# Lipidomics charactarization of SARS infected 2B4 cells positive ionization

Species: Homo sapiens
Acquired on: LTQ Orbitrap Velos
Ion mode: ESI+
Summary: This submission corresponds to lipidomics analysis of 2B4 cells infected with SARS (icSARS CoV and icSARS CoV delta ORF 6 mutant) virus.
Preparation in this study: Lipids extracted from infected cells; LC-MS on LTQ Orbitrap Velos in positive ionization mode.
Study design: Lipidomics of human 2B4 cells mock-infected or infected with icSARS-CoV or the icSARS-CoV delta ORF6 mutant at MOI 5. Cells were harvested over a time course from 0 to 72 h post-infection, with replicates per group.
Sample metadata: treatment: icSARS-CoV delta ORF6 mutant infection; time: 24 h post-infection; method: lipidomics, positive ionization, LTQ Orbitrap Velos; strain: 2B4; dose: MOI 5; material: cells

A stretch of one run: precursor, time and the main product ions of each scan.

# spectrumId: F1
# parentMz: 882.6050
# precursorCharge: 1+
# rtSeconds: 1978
(184.0297, 180);
(283.0656, 126);
(283.9794, 59);
(286.9388, 47);
(529.5045, 45);
(537.5978, 52);
(599.5627, 49);
(600.4895, 107);
(609.6906, 48);
(621.5414, 134);
(622.5294, 861);
(623.5359, 65);
(625.6086, 57);
(640.5300, 71);
(659.6373, 72);
(669.5370, 68);
(679.6941, 45);
(697.6454, 131);
(699.5374, 55);
(766.8530, 48);
(781.2273, 65);
(795.5991, 340);
(805.3980, 47);
(822.6334, 76);
(847.7631, 58);
(851.1666, 61);
(864.5862, 1000);
(865.6403, 191)
//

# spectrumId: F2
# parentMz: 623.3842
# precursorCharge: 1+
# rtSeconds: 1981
(95.0856, 19);
(109.1012, 11);
(149.0960, 44);
(307.1093, 48);
(322.0143, 19);
(343.0725, 65);
(347.1390, 11);
(363.1714, 82);
(399.1353, 397);
(403.2030, 26);
(455.1976, 1000);
(459.2665, 21);
(511.2606, 515);
(567.3227, 55)
//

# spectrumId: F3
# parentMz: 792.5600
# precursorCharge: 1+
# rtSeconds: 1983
(184.0246, 138);
(605.5931, 136);
(606.6213, 189);
(607.5773, 1000);
(608.2445, 41);
(651.6410, 17);
(774.6066, 15)
//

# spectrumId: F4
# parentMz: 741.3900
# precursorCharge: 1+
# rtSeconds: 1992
(184.0609, 86);
(185.1079, 32);
(265.3062, 31);
(303.2425, 33);
(304.3281, 18);
(321.3090, 19);
(364.3407, 18);
(365.2415, 25);
(367.3608, 27);
(377.3117, 33);
(378.2433, 59);
(403.2435, 24);
(419.3860, 18);
(496.4582, 17);
(599.6035, 28);
(600.5499, 392);
(604.6780, 36);
(605.6544, 59);
(617.5321, 17);
(643.5366, 38);
(678.3593, 62);
(681.5890, 46);
(682.5422, 157);
(685.6157, 25);
(706.4768, 27);
(722.8107, 48);
(723.7201, 182);
(724.4077, 1000)
//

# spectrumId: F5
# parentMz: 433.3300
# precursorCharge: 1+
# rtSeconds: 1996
(127.0729, 23);
(141.0790, 30);
(148.9674, 1000);
(261.0882, 18);
(275.0987, 615);
(289.1180, 615);
(303.1465, 17);
(307.1222, 14);
(320.9210, 28);
(322.8844, 24);
(376.3475, 10);
(377.2443, 29);
(397.4142, 16);
(405.3809, 10);
(414.3820, 11);
(415.3597, 91);
(416.3004, 25)
//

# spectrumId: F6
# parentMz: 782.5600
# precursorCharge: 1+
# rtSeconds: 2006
(184.0439, 1000);
(185.0212, 148);
(186.0518, 50);
(509.4965, 34);
(523.5452, 33);
(537.5629, 24);
(599.6031, 26);
(628.6089, 19);
(641.5716, 115);
(681.4857, 14);
(695.5515, 15);
(723.5650, 125);
(764.6072, 106);
(765.6529, 19)
//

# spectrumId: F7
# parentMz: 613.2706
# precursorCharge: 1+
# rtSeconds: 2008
(239.2235, 476);
(327.3552, 15);
(340.0028, 177);
(557.4326, 22);
(594.3116, 20);
(595.1036, 30);
(596.2357, 1000)
//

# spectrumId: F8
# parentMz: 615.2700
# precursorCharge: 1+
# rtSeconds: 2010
(239.1931, 322);
(240.2029, 76);
(241.2599, 88);
(270.3069, 11);
(327.2742, 18);
(328.3775, 40);
(329.3114, 14);
(339.3466, 13);
(340.0794, 42);
(341.2080, 127);
(342.0803, 94);
(345.3334, 11);
(403.3843, 12);
(475.3971, 19);
(485.4909, 17);
(516.5212, 12);
(517.4175, 20);
(531.4120, 17);
(555.4731, 21);
(559.3676, 37);
(578.6161, 12);
(579.4908, 11);
(580.6368, 19);
(596.6688, 18);
(597.6199, 209);
(598.2383, 1000);
(606.4201, 24);
(607.1486, 69)
//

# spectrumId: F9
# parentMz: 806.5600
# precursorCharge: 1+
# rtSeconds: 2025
(184.0259, 1000);
(185.0114, 86);
(186.0237, 25);
(535.5710, 39);
(549.6001, 10);
(605.6363, 76);
(606.6113, 135);
(607.5996, 629);
(619.6199, 12);
(620.6293, 14);
(621.5828, 110);
(623.6542, 13);
(652.6148, 12);
(665.5222, 98);
(701.6301, 19);
(719.4963, 21);
(746.6946, 28);
(747.5703, 54);
(772.8315, 10);
(787.7150, 13);
(788.6356, 93);
(789.6890, 20)
//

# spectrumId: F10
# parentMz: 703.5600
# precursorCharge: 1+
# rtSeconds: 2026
(184.0612, 1000);
(185.0610, 341);
(186.1101, 136);
(365.3606, 21);
(366.3729, 17);
(456.4689, 13);
(496.4483, 11);
(594.3094, 11);
(605.6291, 20);
(606.7115, 12);
(629.3555, 13);
(644.5806, 13);
(646.3545, 19);
(647.4758, 11);
(685.5988, 163);
(686.4914, 14)
//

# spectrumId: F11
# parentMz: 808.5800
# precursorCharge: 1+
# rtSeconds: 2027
(184.0147, 1000);
(184.9374, 46);
(222.0761, 20);
(482.3782, 258);
(523.4621, 19);
(535.4771, 32);
(537.4150, 134);
(549.5180, 45);
(550.3618, 20);
(551.5862, 19);
(606.4368, 24);
(621.4813, 129);
(623.5375, 62);
(625.5677, 15);
(628.6219, 22);
(648.5132, 49);
(649.4703, 219);
(650.4771, 409);
(654.5975, 18);
(666.5298, 78);
(667.6549, 85);
(677.5775, 33);
(678.5847, 51);
(694.4830, 17);
(749.5737, 61);
(762.6598, 51);
(790.6179, 950);
(791.4800, 39)
//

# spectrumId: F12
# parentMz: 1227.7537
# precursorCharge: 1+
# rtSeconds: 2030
(520.6488, 233);
(538.2925, 130);
(731.3735, 105);
(752.6206, 99);
(753.5812, 146);
(804.8304, 76);
(844.6926, 245);
(862.7424, 281);
(874.6268, 120);
(900.8179, 96);
(903.6513, 90);
(929.7020, 72);
(930.6469, 83);
(986.5787, 175);
(990.5938, 181);
(1006.7628, 583);
(1008.7398, 212);
(1024.7650, 456);
(1042.6552, 142);
(1064.8313, 75);
(1065.8047, 102);
(1080.8508, 103);
(1098.7709, 122);
(1154.8949, 167);
(1192.7662, 77);
(1209.0551, 173);
(1209.9398, 1000);
(1210.8624, 71)
//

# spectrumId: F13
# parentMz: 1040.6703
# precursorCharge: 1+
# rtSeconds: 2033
(264.3076, 16);
(432.2636, 11);
(477.2726, 12);
(518.6302, 29);
(536.5358, 217);
(537.6680, 15);
(538.5349, 13);
(554.6381, 79);
(589.9688, 23);
(641.2783, 12);
(647.8578, 13);
(674.7177, 11);
(698.5740, 57);
(716.6425, 31);
(747.5829, 14);
(754.0696, 11);
(768.6746, 26);
(814.9543, 16);
(858.5662, 12);
(860.7683, 153);
(872.6196, 13);
(878.7532, 78);
(932.1940, 12);
(949.8395, 14);
(1004.8362, 23);
(1022.7947, 1000);
(1023.7239, 26);
(1024.4084, 18)
//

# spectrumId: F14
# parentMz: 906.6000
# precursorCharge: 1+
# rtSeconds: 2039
(283.0999, 169);
(361.2227, 98);
(521.4128, 104);
(567.2961, 115);
(578.5746, 113);
(603.7691, 132);
(606.6698, 472);
(607.6633, 403);
(609.4860, 122);
(619.8113, 146);
(624.6708, 163);
(633.7143, 112);
(644.8364, 146);
(646.5499, 314);
(696.1012, 114);
(710.5834, 118);
(721.7117, 189);
(770.6476, 209);
(819.7209, 126);
(821.7708, 196);
(847.6832, 198);
(850.5732, 112);
(863.2040, 143);
(870.5773, 153);
(888.7243, 1000);
(889.6975, 326);
(891.8498, 167);
(895.5345, 180)
//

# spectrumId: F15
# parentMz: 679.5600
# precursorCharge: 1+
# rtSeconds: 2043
(184.0030, 1000);
(184.9812, 290);
(186.0113, 97);
(539.3524, 15);
(551.3533, 19);
(567.3545, 65);
(577.4666, 16);
(595.3912, 322);
(596.2139, 14);
(605.4028, 85);
(607.4014, 65);
(623.4012, 549);
(624.2447, 12);
(661.4741, 970);
(662.4478, 21)
//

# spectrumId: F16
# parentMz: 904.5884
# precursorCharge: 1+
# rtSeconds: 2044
(298.9803, 148);
(309.2199, 49);
(513.3684, 55);
(529.4671, 73);
(577.5950, 156);
(603.5795, 502);
(604.6371, 250);
(605.5496, 985);
(606.4169, 59);
(631.6404, 138);
(644.7400, 85);
(676.6123, 46);
(678.4252, 46);
(708.5342, 48);
(752.6858, 62);
(756.4403, 54);
(764.0680, 56);
(784.6934, 55);
(803.5837, 99);
(817.7021, 63);
(819.7378, 47);
(844.5511, 52);
(845.4655, 323);
(868.6655, 48);
(886.7700, 320);
(887.8098, 690);
(896.2274, 70);
(904.5820, 1000)
//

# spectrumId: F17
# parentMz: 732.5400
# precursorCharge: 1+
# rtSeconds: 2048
(184.0140, 1000);
(185.0072, 259);
(186.0147, 108)
//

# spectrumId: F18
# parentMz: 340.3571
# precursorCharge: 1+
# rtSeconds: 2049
(95.1244, 143);
(102.1403, 48);
(121.0777, 111);
(123.1149, 44);
(125.1490, 57);
(135.0939, 155);
(139.1809, 45);
(149.1784, 73);
(150.1370, 43);
(163.1623, 74);
(165.1809, 41);
(171.1885, 45);
(177.1447, 59);
(181.2267, 59);
(224.2756, 45);
(242.2948, 46);
(247.2374, 213);
(248.3134, 76);
(255.3142, 46);
(265.2292, 389);
(266.2693, 164);
(269.2908, 52);
(284.2629, 196);
(303.3427, 54);
(304.3409, 448);
(321.3824, 86);
(322.3238, 1000);
(323.3015, 279)
//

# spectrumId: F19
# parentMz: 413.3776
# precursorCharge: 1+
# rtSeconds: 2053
(149.0537, 24);
(175.0982, 26);
(187.0995, 24);
(191.0966, 26);
(193.1653, 67);
(201.1245, 26);
(205.1438, 77);
(207.1657, 41);
(215.1266, 28);
(219.1686, 125);
(229.1516, 27);
(233.1888, 83);
(243.1626, 28);
(245.1655, 43);
(247.2004, 106);
(259.1988, 113);
(261.2106, 38);
(269.2121, 44);
(273.2174, 114);
(283.2296, 45);
(287.2310, 133);
(299.2527, 36);
(301.2533, 204);
(313.2588, 35);
(353.3068, 24);
(355.3255, 417);
(385.3832, 25);
(395.3612, 1000)
//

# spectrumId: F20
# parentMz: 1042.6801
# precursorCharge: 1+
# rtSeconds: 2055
(432.1089, 21);
(536.5204, 54);
(538.6117, 87);
(627.6014, 25);
(698.5113, 21);
(699.6870, 22);
(700.6777, 39);
(723.6412, 21);
(758.8459, 25);
(778.9247, 27);
(782.6379, 30);
(825.6266, 21);
(841.4473, 28);
(861.9556, 27);
(863.0775, 57);
(871.6691, 32);
(880.6540, 53);
(892.1948, 34);
(894.5071, 38);
(900.4914, 25);
(901.9099, 52);
(952.9961, 20);
(974.6111, 25);
(989.8480, 20);
(1007.8787, 41);
(1024.7047, 1000);
(1025.5963, 63);
(1033.3485, 23)
//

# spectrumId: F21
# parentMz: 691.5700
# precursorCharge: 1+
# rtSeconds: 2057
(184.0095, 1000);
(185.0055, 341);
(186.0382, 145);
(550.5176, 15);
(635.5097, 19);
(673.5738, 214)
//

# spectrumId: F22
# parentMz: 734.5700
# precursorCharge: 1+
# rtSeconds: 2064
(184.0303, 1000);
(185.0143, 46);
(186.0039, 33);
(281.2945, 20);
(480.3879, 91);
(482.4759, 10);
(496.4452, 16);
(549.6044, 47);
(593.5314, 157);
(675.4739, 13);
(691.4712, 63);
(716.5946, 128);
(717.6639, 12)
//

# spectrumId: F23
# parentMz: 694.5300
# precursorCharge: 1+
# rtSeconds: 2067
(184.0231, 1000);
(185.0026, 351);
(186.0128, 163);
(309.2442, 29);
(336.2134, 100);
(337.2924, 47);
(359.2498, 53);
(553.5231, 11);
(570.5062, 52);
(638.4238, 52);
(676.5344, 59);
(677.5616, 11)
//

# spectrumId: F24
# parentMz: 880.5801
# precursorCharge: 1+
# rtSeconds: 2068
(184.0173, 637);
(283.1580, 22);
(538.6173, 97);
(556.5830, 1000);
(557.3965, 25);
(558.3585, 20);
(570.5098, 21);
(577.6524, 22);
(578.6194, 45);
(579.6096, 101);
(580.6484, 28);
(581.6085, 46);
(605.6094, 21);
(606.7396, 31);
(607.7154, 86);
(621.4827, 40);
(681.6348, 107);
(695.6494, 55);
(696.6434, 23);
(697.5173, 145);
(718.6804, 130);
(782.7540, 20);
(793.5684, 151);
(820.7928, 95);
(821.5834, 487);
(844.3583, 22);
(862.6313, 155);
(863.7142, 45)
//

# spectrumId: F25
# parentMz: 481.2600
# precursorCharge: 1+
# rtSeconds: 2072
(287.2190, 18);
(297.1415, 12);
(298.1163, 19);
(340.2819, 60);
(368.2309, 16);
(369.1824, 30);
(383.3799, 11);
(409.2995, 11);
(423.4819, 20);
(424.3464, 123);
(425.2783, 150);
(445.2765, 1000);
(446.3273, 36);
(453.4076, 17);
(462.6679, 41);
(463.4055, 99);
(464.3719, 42)
//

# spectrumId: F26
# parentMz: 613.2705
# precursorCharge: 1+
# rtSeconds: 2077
(221.1865, 14);
(239.1938, 457);
(327.2627, 58);
(340.0035, 181);
(488.5355, 11);
(556.4504, 18);
(557.3494, 69);
(594.7040, 35);
(596.1839, 1000);
(596.9343, 12)
//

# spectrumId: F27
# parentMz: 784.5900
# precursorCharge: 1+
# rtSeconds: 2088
(184.0088, 1000);
(184.9869, 49);
(186.0006, 30);
(207.9462, 14);
(464.3627, 52);
(482.3627, 33);
(498.3692, 15);
(577.5193, 11);
(599.5286, 40);
(601.6238, 12);
(625.6124, 10);
(643.5526, 158);
(686.5258, 10);
(697.4706, 15);
(723.5359, 35);
(724.6469, 14);
(725.5240, 58);
(741.4957, 22);
(766.6038, 121);
(767.5446, 15)
//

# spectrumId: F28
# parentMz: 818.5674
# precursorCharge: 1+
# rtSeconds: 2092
(184.0195, 1000);
(184.9937, 18);
(236.0059, 10);
(508.3883, 13);
(522.3911, 47);
(523.4161, 64);
(524.3824, 19);
(547.4673, 28);
(550.3472, 14);
(619.6554, 62);
(631.6165, 14);
(632.6522, 18);
(633.6108, 644);
(635.3600, 45);
(673.5607, 12);
(703.5629, 13);
(758.8013, 14);
(759.4851, 234);
(760.4859, 17);
(799.7877, 17);
(800.6603, 52);
(801.7090, 18)
//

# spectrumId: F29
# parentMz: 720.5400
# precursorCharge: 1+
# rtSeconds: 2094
(184.0261, 1000);
(185.0320, 245);
(186.0149, 85);
(336.2649, 11);
(359.2281, 51);
(360.2147, 11);
(362.2357, 143);
(579.5581, 10);
(596.4996, 32);
(702.5785, 75)
//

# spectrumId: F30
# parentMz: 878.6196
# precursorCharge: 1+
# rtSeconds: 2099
(183.9984, 14);
(518.5855, 26);
(536.4896, 278);
(551.5894, 20);
(554.5633, 30);
(577.5342, 286);
(578.5726, 49);
(579.5636, 258);
(588.8376, 11);
(604.8560, 35);
(605.6050, 247);
(606.6508, 15);
(607.6948, 21);
(618.5446, 13);
(627.6315, 12);
(693.6881, 32);
(695.5511, 256);
(698.6351, 23);
(716.6115, 14);
(726.5504, 12);
(742.6530, 31);
(791.6039, 31);
(819.5321, 1000);
(820.4907, 58);
(860.6489, 928);
(861.6908, 64)
//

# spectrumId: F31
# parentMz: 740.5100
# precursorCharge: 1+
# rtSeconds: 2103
(184.0046, 69);
(377.2456, 14);
(557.4904, 92);
(597.5317, 78);
(598.5892, 118);
(599.5269, 1000);
(600.1976, 39);
(604.6455, 10);
(681.4930, 489);
(722.5059, 26);
(723.3911, 38)
//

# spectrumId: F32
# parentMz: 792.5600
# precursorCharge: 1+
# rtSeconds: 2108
(184.0434, 449);
(184.9717, 16);
(521.5866, 22);
(605.6049, 127);
(606.6274, 188);
(607.6152, 1000);
(608.6545, 12);
(651.5885, 188);
(774.6257, 50)
//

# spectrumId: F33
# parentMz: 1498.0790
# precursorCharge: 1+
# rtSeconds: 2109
(691.9369, 11);
(692.6257, 31);
(706.7635, 11);
(718.5522, 718);
(719.6165, 29);
(732.5603, 106);
(780.5900, 1000);
(781.2558, 23);
(782.0753, 12);
(794.6777, 143);
(806.5682, 48);
(901.6934, 31);
(963.7638, 77);
(1439.1603, 78)
//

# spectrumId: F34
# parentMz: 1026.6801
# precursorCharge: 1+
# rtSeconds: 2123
(264.2750, 20);
(265.1332, 22);
(520.5745, 89);
(521.7297, 103);
(522.6215, 206);
(539.6520, 58);
(540.6348, 84);
(605.4901, 23);
(682.8122, 20);
(684.7897, 22);
(700.8058, 33);
(730.9623, 17);
(765.4872, 24);
(768.6571, 20);
(838.8871, 20);
(841.7100, 55);
(846.7745, 93);
(862.7934, 22);
(864.6849, 163);
(941.7015, 19);
(964.5813, 24);
(990.6359, 16);
(994.7855, 16);
(997.8861, 26);
(1008.7355, 1000);
(1009.5838, 62);
(1010.2474, 43);
(1018.4154, 26)
//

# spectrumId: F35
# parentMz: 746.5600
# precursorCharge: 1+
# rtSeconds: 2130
(184.0022, 1000);
(185.0043, 251);
(186.0098, 93);
(339.2624, 17);
(359.2244, 83);
(361.2565, 28);
(362.2825, 24);
(364.2468, 13);
(386.2107, 106);
(388.2490, 320);
(390.3116, 10);
(408.3155, 34);
(463.1825, 12);
(605.5475, 72);
(622.4180, 38);
(728.5447, 117);
(729.4655, 22)
//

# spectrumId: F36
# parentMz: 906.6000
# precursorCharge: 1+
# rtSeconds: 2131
(184.0843, 244);
(283.1766, 239);
(392.3729, 129);
(578.7335, 130);
(605.6662, 538);
(606.6550, 135);
(607.6146, 322);
(645.4963, 152);
(646.5414, 1000);
(648.7092, 213);
(721.7394, 288);
(724.7353, 126);
(760.4609, 219);
(784.4906, 123);
(789.3967, 181);
(804.7775, 221);
(805.5697, 306);
(821.6575, 491);
(846.4841, 175);
(847.7111, 820);
(850.6171, 122);
(858.6033, 131);
(862.8823, 219);
(877.4854, 228);
(886.2402, 311);
(888.4871, 675);
(889.1424, 122);
(889.7924, 685)
//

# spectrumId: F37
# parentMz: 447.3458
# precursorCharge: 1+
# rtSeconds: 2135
(85.1041, 18);
(99.0993, 15);
(141.0989, 69);
(148.9701, 1000);
(155.1147, 21);
(275.1047, 209);
(289.1314, 782);
(303.1243, 257);
(307.1567, 41);
(343.0325, 17);
(391.3645, 17);
(405.4748, 52);
(409.2900, 28);
(410.3159, 25);
(428.3670, 11);
(429.3955, 106);
(431.0578, 518)
//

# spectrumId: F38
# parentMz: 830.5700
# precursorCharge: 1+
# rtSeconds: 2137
(183.9812, 702);
(510.4896, 34);
(520.4429, 16);
(629.6727, 16);
(630.6694, 24);
(631.6187, 289);
(644.6995, 18);
(645.6251, 304);
(646.5191, 157);
(647.5217, 125);
(668.7661, 33);
(672.4561, 12);
(688.5850, 13);
(689.6068, 18);
(718.7534, 22);
(724.8006, 11);
(743.6490, 10);
(769.5571, 79);
(770.5376, 1000);
(771.5408, 561);
(772.5543, 20);
(811.6793, 20);
(812.6626, 99);
(813.5617, 29)
//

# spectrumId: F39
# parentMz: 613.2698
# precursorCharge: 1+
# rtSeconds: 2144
(221.1894, 13);
(239.1836, 485);
(255.1835, 11);
(269.2089, 20);
(283.2234, 14);
(327.2723, 101);
(339.9945, 188);
(357.0703, 13);
(358.0757, 12);
(501.3494, 62);
(542.5970, 10);
(556.5916, 38);
(557.4091, 468);
(594.6641, 50);
(596.1525, 1000);
(596.8027, 45)
//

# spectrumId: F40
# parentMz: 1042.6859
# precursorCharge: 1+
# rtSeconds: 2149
(309.3073, 12);
(417.4832, 15);
(418.3456, 10);
(508.3982, 12);
(538.5330, 242);
(556.5519, 1000);
(557.3944, 13);
(684.7839, 12);
(714.6109, 17);
(718.6512, 186);
(862.6929, 12);
(879.7327, 18);
(880.7095, 334);
(892.2377, 22);
(909.3010, 20);
(957.6108, 18);
(986.4545, 15);
(1007.8284, 15);
(1016.3293, 10);
(1020.9309, 13);
(1024.8641, 98);
(1025.8647, 15)
//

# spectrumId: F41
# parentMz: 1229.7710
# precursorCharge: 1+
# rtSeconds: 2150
(366.1901, 269);
(522.6274, 311);
(540.5302, 714);
(541.3373, 151);
(578.3918, 70);
(627.5034, 97);
(673.6780, 99);
(702.5538, 146);
(729.5378, 68);
(743.6982, 224);
(754.4416, 76);
(864.7166, 1000);
(875.6441, 132);
(882.4662, 105);
(905.7421, 182);
(980.0148, 118);
(987.5323, 85);
(1009.3736, 69);
(1026.7075, 688);
(1067.8120, 351);
(1099.5411, 165);
(1167.0132, 104);
(1170.2615, 132);
(1171.5970, 90);
(1177.0751, 74);
(1194.2743, 98);
(1211.8182, 285);
(1212.7114, 188)
//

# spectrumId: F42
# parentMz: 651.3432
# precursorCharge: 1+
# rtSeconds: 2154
(181.1001, 15);
(184.0438, 31);
(193.0965, 24);
(277.2497, 97);
(295.2761, 891);
(322.0022, 445);
(341.3058, 36);
(357.0784, 13);
(459.2775, 12);
(539.3055, 33);
(594.4681, 20);
(595.3981, 362);
(632.7219, 41);
(634.2778, 1000);
(635.0181, 18)
//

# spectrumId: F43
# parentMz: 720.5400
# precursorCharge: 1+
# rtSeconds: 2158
(184.0199, 869);
(185.0069, 234);
(186.0108, 100);
(238.2085, 49);
(336.1963, 1000);
(336.8058, 36);
(357.2220, 33);
(359.2498, 36);
(360.2203, 32);
(362.2321, 79);
(364.2626, 68);
(385.2707, 523);
(558.6486, 13);
(579.6066, 45);
(596.4984, 39);
(702.5328, 226);
(703.4319, 12)
//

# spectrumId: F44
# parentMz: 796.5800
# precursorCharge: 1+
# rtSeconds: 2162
(183.9841, 1000);
(184.9686, 227);
(185.9609, 68);
(392.2285, 41);
(405.2941, 44);
(436.2896, 35);
(458.2368, 11);
(459.2404, 29);
(460.3712, 16);
(509.4230, 17);
(523.5428, 64);
(537.4542, 29);
(551.4982, 38);
(583.5814, 11);
(611.5288, 27);
(628.6711, 11);
(655.5407, 147);
(656.4676, 10);
(672.6761, 19);
(736.5856, 11);
(737.4750, 41);
(778.5443, 90);
(779.5813, 26);
(796.5684, 17)
//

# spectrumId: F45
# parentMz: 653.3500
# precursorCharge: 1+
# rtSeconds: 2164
(157.0638, 15);
(183.1779, 15);
(185.1418, 20);
(201.2360, 14);
(209.1087, 16);
(213.2063, 14);
(267.2101, 20);
(277.2933, 36);
(278.3391, 22);
(279.3481, 22);
(295.2663, 442);
(296.2982, 213);
(297.2675, 211);
(321.9953, 95);
(323.0150, 83);
(323.9973, 179);
(341.3698, 82);
(367.4124, 18);
(369.3673, 37);
(507.6079, 45);
(529.5516, 32);
(541.4337, 28);
(593.7127, 14);
(595.4578, 14);
(596.4109, 90);
(597.3657, 167);
(634.8353, 107);
(636.1986, 1000)
//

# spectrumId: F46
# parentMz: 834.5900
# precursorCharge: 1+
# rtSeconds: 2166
(184.0135, 1000);
(185.0021, 217);
(185.9926, 44);
(207.9289, 17);
(527.4033, 10);
(535.4902, 18);
(547.3712, 17);
(549.4973, 18);
(563.4687, 65);
(575.5480, 11);
(627.6001, 25);
(646.6113, 11);
(647.5665, 70);
(649.5567, 180);
(675.4935, 28);
(676.4801, 65);
(678.5179, 13);
(692.5717, 27);
(736.6005, 14);
(747.5374, 324);
(748.5466, 26);
(774.6136, 20);
(775.5401, 34);
(788.6753, 25);
(816.6701, 45);
(817.6533, 16)
//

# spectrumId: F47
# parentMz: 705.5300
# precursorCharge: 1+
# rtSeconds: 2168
(184.0166, 1000);
(185.0053, 235);
(186.0401, 66);
(579.4900, 13);
(647.4595, 14);
(649.5082, 22);
(687.6257, 107)
//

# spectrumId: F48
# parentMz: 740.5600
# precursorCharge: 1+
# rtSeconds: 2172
(184.0158, 597);
(557.4619, 57);
(597.5382, 72);
(598.5364, 118);
(599.5120, 1000);
(600.2047, 40);
(604.6085, 12);
(681.4722, 267);
(722.7221, 31);
(723.4037, 70)
//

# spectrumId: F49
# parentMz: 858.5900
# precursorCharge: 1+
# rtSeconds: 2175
(184.0081, 1000);
(185.0642, 65);
(207.9089, 14);
(264.2230, 41);
(282.9781, 78);
(516.5734, 52);
(518.6022, 24);
(534.5668, 55);
(552.4326, 14);
(570.2982, 26);
(575.5387, 12);
(577.6141, 25);
(599.6130, 31);
(651.5668, 31);
(659.6607, 42);
(673.5650, 224);
(674.5031, 38);
(713.6580, 34);
(770.5904, 24);
(771.5145, 112);
(772.6465, 20);
(784.7249, 12);
(798.6468, 19);
(799.6375, 65);
(812.6926, 20);
(839.9844, 12);
(840.6536, 58);
(841.6219, 41)
//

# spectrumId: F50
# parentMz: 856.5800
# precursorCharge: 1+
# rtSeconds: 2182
(184.0266, 1000);
(185.1330, 15);
(283.1153, 14);
(546.4720, 16);
(550.4226, 13);
(570.5273, 14);
(655.7108, 13);
(656.7551, 17);
(657.6534, 119);
(671.6395, 72);
(672.6151, 39);
(673.6133, 33);
(694.7263, 12);
(769.5588, 66);
(770.5502, 26);
(776.5787, 34);
(795.5234, 24);
(796.5407, 228);
(797.5621, 106);
(820.7508, 15);
(821.7854, 13);
(837.6873, 15);
(838.6869, 73);
(839.6996, 30)
//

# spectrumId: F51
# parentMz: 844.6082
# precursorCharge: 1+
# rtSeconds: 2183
(184.0347, 40);
(252.3196, 14);
(256.2240, 21);
(264.2482, 682);
(265.2332, 24);
(282.2687, 21);
(459.2829, 14);
(490.5267, 52);
(502.5206, 784);
(503.5161, 40);
(504.5734, 139);
(505.3633, 24);
(506.2477, 20);
(520.5402, 799);
(521.5292, 42);
(659.6461, 1000);
(660.3746, 35);
(661.5336, 16);
(682.6073, 172);
(683.5705, 15);
(784.5607, 23);
(785.5252, 52);
(825.6937, 11);
(826.6521, 35);
(827.6852, 13);
(844.6107, 10)
//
